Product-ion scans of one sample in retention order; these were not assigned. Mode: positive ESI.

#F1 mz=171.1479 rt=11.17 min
small [≤ 15 %]	91.0602,101.0399,102.0315,103.0481,110.0534,127.0430
large [> 15 %]	92.0576,128.0493,129.0459,146.0587

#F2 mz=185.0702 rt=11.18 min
large [> 15 %]	111.0796,113.0342,114.0283,115.0496,116.0611,119.0409,123.0707,134.0565,140.0498,168.0671

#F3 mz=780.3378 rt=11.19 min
small [≤ 15 %]	130.0853,295.1234,296.1215,379.1530,380.1546,469.2114
large [> 15 %]	338.1270,339.1273,467.2072,468.2090

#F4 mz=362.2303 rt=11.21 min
small [≤ 15 %]	91.0493,105.0684,111.0627,360.1924
large [> 15 %]	110.0596,362.2324

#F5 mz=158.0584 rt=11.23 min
large [> 15 %]	48.9199,103.0650,116.0505,117.0928,132.0836

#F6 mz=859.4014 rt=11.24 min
small [≤ 15 %]	130.0890,295.1229,393.2053,394.1838,395.1885,469.2280
large [> 15 %]	338.1241,339.1306,467.2087,468.2126

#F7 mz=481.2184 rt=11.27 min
large [> 15 %]	101.0810,102.0891,268.1043,295.1198,319.1233,351.1433,352.1488,354.1099,404.1369,479.2216

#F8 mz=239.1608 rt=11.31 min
small [≤ 15 %]	103.0394
large [> 15 %]	115.0524,128.0601,129.0609,154.0630,155.0690,156.0670,181.0861,182.0822,239.1575

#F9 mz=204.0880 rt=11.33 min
large [> 15 %]	88.0255,104.0433,105.0706,110.0759,127.0540,129.0480,131.0578,132.0769,134.0568,159.0828

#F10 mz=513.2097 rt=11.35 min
small [≤ 15 %]	268.0967,283.1357,313.1131,338.1245,511.2341
large [> 15 %]	113.0580,269.1075,270.1102,312.1116,513.2109

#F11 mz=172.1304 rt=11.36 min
large [> 15 %]	91.0529,101.0338,102.0277,103.0379,119.0433,128.0521,129.0390,130.0319,146.0586,169.0808

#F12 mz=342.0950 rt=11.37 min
small [≤ 15 %]	103.0521,110.9861,115.0540,258.0940,280.1124,324.0890,325.0891,326.0852,340.1812
large [> 15 %]	342.0931

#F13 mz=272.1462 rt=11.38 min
large [> 15 %]	103.0518,105.0674,107.0717,115.0496,119.0905,150.0863,243.1099,256.1129,257.1208,270.1185

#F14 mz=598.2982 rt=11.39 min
large [> 15 %]	125.0000,269.1050,277.0973,295.1182,338.1296,343.1417,380.1352,579.2565,581.2353,596.2725

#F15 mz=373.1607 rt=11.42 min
small [≤ 15 %]	341.1369,357.2075
large [> 15 %]	91.0506,105.0677,130.0634,301.2106,303.2316,328.1192,355.2687,371.2058

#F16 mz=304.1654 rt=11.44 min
large [> 15 %]	93.0638,107.0439,117.0646,120.0421,122.0604,135.1106,145.1030,273.0896,287.2231,302.2099

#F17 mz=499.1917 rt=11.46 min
small [≤ 15 %]	113.0563,270.1095,295.1230,338.1270,350.1349,351.1311,454.2182
large [> 15 %]	269.1087,312.1114,313.1138

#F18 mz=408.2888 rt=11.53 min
small [≤ 15 %]	98.0936,105.0666,130.0593,131.0833,292.0994,347.1392,389.2761,393.2503,406.2542
large [> 15 %]	408.2853

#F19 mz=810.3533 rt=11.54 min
small [≤ 15 %]	130.0860,295.1190,296.1323,339.1228,340.1307,380.1490,469.2086
large [> 15 %]	338.1283,467.2029,468.2063

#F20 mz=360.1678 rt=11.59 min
small [≤ 15 %]	109.0669,123.0801,137.0755,215.1133,299.0872,332.1760,333.0877,341.1372,358.1992
large [> 15 %]	360.1713

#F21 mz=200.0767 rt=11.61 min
small [≤ 15 %]	91.0526,97.0037,97.9983,113.0261,115.0495,117.0533,127.0473
large [> 15 %]	99.0222,112.0193,126.0343

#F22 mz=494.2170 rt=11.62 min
large [> 15 %]	268.0993,319.1197,348.1116,349.1133,351.1433,362.1268,368.1393,394.1479,436.1589,494.2177

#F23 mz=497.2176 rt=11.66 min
small [≤ 15 %]	281.1040,350.1255,497.2203
large [> 15 %]	130.0852,308.1171,309.1107,336.1118,337.1161,368.1382,369.1428

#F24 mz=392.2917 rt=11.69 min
small [≤ 15 %]	105.0679,107.0752,109.1031,120.0829,122.0920,295.1252,332.0572,338.2392,390.2578
large [> 15 %]	392.2904

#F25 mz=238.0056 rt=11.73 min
large [> 15 %]	105.0530,106.9885,107.9959,111.1108,122.0028,136.0225,138.1274,166.0292,182.0941,190.0740

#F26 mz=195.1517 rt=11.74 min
large [> 15 %]	93.0512,95.0686,97.0150,104.0449,106.0657,116.0489,121.0708,122.0760,135.0914,153.1018

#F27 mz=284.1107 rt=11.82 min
large [> 15 %]	115.0591,117.0658,134.0725,155.0551,266.0806,267.0878,268.1021,269.0839,281.1002,282.0985

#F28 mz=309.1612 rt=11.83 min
small [≤ 15 %]	94.0266,103.0460,117.0557,122.1000,266.0841,283.0922,292.1441,294.1331,307.1765
large [> 15 %]	309.1578

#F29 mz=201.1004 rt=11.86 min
large [> 15 %]	91.0506,103.0566,104.0462,107.0582,115.0537,120.0525,121.0460,126.0292,132.0426,201.1000

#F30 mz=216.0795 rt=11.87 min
large [> 15 %]	93.0808,102.0468,103.0448,108.0638,115.0581,121.0725,124.0634,139.0966,142.0616,145.0796

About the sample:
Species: Bacillus subtilis
MS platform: micrOTOF-Q II
Medium: A1 liquid medium
Material: bacterial culture extract
Method: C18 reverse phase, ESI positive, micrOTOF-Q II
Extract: ethyl acetate
Insecticidal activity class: A
Project: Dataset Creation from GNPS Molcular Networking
